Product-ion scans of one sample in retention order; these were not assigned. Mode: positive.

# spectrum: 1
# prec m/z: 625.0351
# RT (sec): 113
m/z (Th),Int.
622.0288,100
623.0313,18
540.0065,13
477.9889,5
558.0164,4

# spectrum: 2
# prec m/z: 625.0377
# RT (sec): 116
m/z (Th),Int.
622.0287,100
623.0320,18
540.0063,12
477.9889,4
558.0170,4

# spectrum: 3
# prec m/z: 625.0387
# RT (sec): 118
m/z (Th),Int.
622.0286,100
623.0313,17
540.0054,12
477.9896,4
558.0181,3
393.9726,3

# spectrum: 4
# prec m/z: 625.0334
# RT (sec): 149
m/z (Th),Int.
622.0290,100
623.0325,17
540.0070,13
477.9907,5
558.0163,4
393.9712,3

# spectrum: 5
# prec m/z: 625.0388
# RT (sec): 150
m/z (Th),Int.
622.0292,100
623.0316,19
540.0070,11
477.9885,4
558.0179,4

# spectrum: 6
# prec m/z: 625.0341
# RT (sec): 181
m/z (Th),Int.
622.0290,100
623.0326,18
540.0067,11
477.9899,5
558.0179,4
393.9705,3

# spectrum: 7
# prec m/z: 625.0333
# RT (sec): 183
m/z (Th),Int.
622.0286,100
623.0319,19
540.0057,13
477.9884,5
558.0189,4

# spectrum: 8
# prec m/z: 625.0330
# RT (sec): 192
m/z (Th),Int.
622.0287,100
623.0315,18
540.0071,12
477.9896,5
558.0166,4

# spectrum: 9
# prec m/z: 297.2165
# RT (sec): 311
m/z (Th),Int.
195.1492,100
178.1238,37
196.1530,19
168.8631,8
150.1268,7
84.9597,5
161.0947,5

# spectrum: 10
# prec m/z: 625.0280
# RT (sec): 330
m/z (Th),Int.
622.0290,100
623.0319,17
540.0064,12
477.9904,5
558.0176,4

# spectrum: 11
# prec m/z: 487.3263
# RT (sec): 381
m/z (Th),Int.
487.3268,100
445.2818,11
136.9220,6
162.9159,5
214.9205,4

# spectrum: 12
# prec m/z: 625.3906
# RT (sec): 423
m/z (Th),Int.
622.0283,100
623.0315,28
540.0057,14
477.9894,5
558.0173,4
541.0098,4
475.9944,3
393.9700,3

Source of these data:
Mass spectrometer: maXis
Method: C18 positive ESI maXis
Run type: blank
Dataset: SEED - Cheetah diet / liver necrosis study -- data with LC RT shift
